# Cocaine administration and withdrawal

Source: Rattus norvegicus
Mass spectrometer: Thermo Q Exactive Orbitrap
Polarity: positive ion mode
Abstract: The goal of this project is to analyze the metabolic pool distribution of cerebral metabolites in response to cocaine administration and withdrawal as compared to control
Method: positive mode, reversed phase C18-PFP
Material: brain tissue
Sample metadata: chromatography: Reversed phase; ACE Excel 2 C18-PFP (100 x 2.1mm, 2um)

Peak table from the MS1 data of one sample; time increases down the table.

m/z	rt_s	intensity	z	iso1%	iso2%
233.2	124	2.8e4	-	-	-
231.1	125	3.3e4	-	-	-
577.4	125	2.7e4	-	-	-
351.4	125	2.5e4	-	-	-
229.1	125	9.6e4	-	-	-
228.3	125	4.9e4	-	-	-
293.4	125	4.8e4	-	-	-
230.0	125	3.9e4	-	-	-
419.0	126	1.2e5	-	-	-
418.1	126	1.1e5	-	-	-
551.0	126	4.8e4	1	31	-
429.1	126	3.9e4	1	31	-
447.8	126	3.6e4	1	33	-
627.4	126	3.1e4	-	-	-
261.1	126	2.6e4	-	-	-
152.2	127	4.5e4	-	-	-
80.3	127	4.3e4	-	-	-
475.1	127	3.2e4	-	-	-
645.7	127	2.5e4	-	-	-
389.1	127	1.1e5	1	26	-
237.2	127	7.5e4	-	-	-
469.3	128	8.7e4	1	27	-
625.3	128	6.9e4	-	-	-
542.0	128	4.0e4	1	22	-
295.2	128	8.3e4	1	25	-
240.1	128	6.6e4	1	26	-
367.4	128	5.2e4	-	-	-
257.0	128	4.9e4	-	-	-
357.2	128	4.5e4	-	-	-
255.0	128	4.1e4	-	-	-
306.3	128	3.3e4	-	-	-
374.2	128	2.9e4	-	-	-
519.9	128	2.7e4	-	-	-
374.9	129	7.6e4	-	-	-
380.3	129	3.2e4	-	-	-
423.2	129	2.8e4	-	-	-
381.0	129	2.7e4	-	-	-
259.0	129	4.9e4	-	-	-
393.3	129	3.7e4	1	39	-
252.2	129	3.4e4	-	-	-
